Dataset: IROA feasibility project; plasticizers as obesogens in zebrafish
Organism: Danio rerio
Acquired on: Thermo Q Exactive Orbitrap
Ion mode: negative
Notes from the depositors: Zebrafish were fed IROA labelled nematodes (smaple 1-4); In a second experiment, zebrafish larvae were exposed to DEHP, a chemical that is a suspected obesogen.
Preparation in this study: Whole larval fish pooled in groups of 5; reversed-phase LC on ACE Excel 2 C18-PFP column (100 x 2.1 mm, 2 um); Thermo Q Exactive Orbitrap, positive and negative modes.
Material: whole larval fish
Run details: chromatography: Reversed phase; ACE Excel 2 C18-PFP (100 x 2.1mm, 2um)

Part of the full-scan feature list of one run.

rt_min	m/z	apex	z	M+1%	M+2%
1.05	201.001	2.8e5	-	-	-
1.05	102.019	2.4e5	-	-	-
1.05	89.991	6.4e5	-	-	-
1.05	275.021	5.6e5	1	10	-
1.07	345.062	2.1e5	1	13	-
1.08	264.060	3.0e5	1	11	-
1.08	196.073	1.2e7	1	9	1
1.08	308.051	3.2e5	1	14	-
1.09	286.067	1.2e6	1	11	2
1.09	89.991	7.3e5	1	2	-
1.09	393.153	2.7e5	1	21	-
1.09	301.037	2.7e5	1	11	-
1.09	415.104	3.4e5	1	20	-
1.09	247.045	2.1e5	-	-	-
1.09	422.118	2.0e5	1	21	-
1.10	203.056	1.9e7	1	9	2
1.10	171.030	4.0e5	1	7	-
1.10	293.051	3.3e5	-	-	-
1.10	315.034	3.2e5	1	15	-
1.10	271.044	5.8e5	1	10	-
1.11	116.071	2.3e5	1	8	-
1.11	283.069	2.0e5	1	10	-
1.14	173.056	3.9e5	1	6	-
1.16	175.025	6.6e6	1	6	1
1.16	323.028	8.8e5	1	12	2
1.16	351.057	2.0e5	1	17	-
1.20	218.982	3.8e5	1	7	-
1.21	89.024	1.2e7	1	3	1
1.21	201.038	1.0e6	1	7	1
1.21	157.011	8.3e5	1	4	1
1.21	187.042	5.0e5	1	7	-
1.21	133.014	2.4e5	1	7	-
1.21	263.008	2.2e5	1	11	-
1.21	201.001	5.0e5	-	-	-
1.21	129.017	2.1e5	-	-	-
1.28	88.003	2.4e5	-	-	-
1.29	85.004	4.8e5	-	-	-
1.31	72.992	3.0e5	-	-	-
1.35	111.020	8.9e5	1	4	3
1.36	85.004	4.3e5	1	3	-
1.41	286.019	2.8e5	1	9	-
1.41	130.051	2.0e5	1	5	-
1.41	174.041	1.1e7	1	7	-
1.41	220.939	4.2e5	1	7	-
1.46	150.042	1.5e6	1	5	-
1.58	89.991	7.8e5	-	-	-
1.58	242.078	2.7e5	1	11	-
1.58	331.059	2.2e5	-	-	-
1.73	347.039	3.6e6	1	13	2
1.73	369.022	2.4e5	-	-	-
1.73	459.016	2.1e5	1	16	3
1.74	437.037	5.0e5	1	17	6
1.77	128.035	2.6e6	1	6	1
1.79	167.021	1.2e7	1	5	1
1.79	257.016	1.6e6	1	8	-
1.79	335.048	7.7e5	1	14	2
1.79	278.998	4.9e5	1	7	-
1.79	166.013	3.1e5	-	-	-
1.80	235.008	2.5e5	-	-	-
1.83	362.049	3.4e5	1	13	-
1.85	197.039	4.8e7	1	0	-
1.85	116.025	1.9e6	-	-	-
1.85	196.037	1.4e6	-	-	-
1.85	417.067	7.3e5	-	-	-
1.85	90.018	3.4e5	-	-	-
1.85	219.022	3.0e5	-	-	-
1.85	197.328	2.0e5	-	-	-
1.85	309.017	1.1e6	1	4	2
1.85	179.029	4.4e5	-	-	-
1.86	225.031	2.3e5	-	-	-
1.86	199.044	8.0e5	-	-	-
1.86	265.027	3.3e5	-	-	-
1.87	280.991	2.4e5	-	-	-
1.87	88.983	2.1e5	-	-	-
1.93	72.992	2.1e5	-	-	-
1.99	181.036	2.1e5	1	7	-
1.99	135.031	4.4e6	1	6	-
1.99	203.019	2.1e5	-	-	-
2.02	117.019	2.8e6	1	5	1
2.02	161.009	1.1e6	1	6	2
2.02	115.004	5.6e5	1	5	-
2.15	88.983	2.5e5	-	-	-
2.20	152.047	3.2e5	-	-	-
2.20	88.982	2.5e5	-	-	-
2.21	90.992	2.8e5	-	-	-
2.22	130.087	2.3e5	1	7	-
2.24	121.033	2.4e6	-	-	-
2.25	117.019	5.9e5	1	5	-
2.27	323.028	2.1e5	1	12	-
2.38	88.983	2.8e5	-	-	-
2.39	88.983	2.7e5	-	-	-
2.44	151.026	6.7e5	1	5	-
2.54	130.087	3.2e5	1	7	-
2.56	220.939	6.2e5	1	6	-
2.56	85.004	3.0e5	1	2	-
2.59	89.991	8.2e5	-	-	-
2.62	90.992	3.1e5	1	2	-
2.74	89.991	7.8e5	-	-	-
2.77	243.061	1.2e6	1	11	2
2.77	289.067	5.7e5	1	13	-
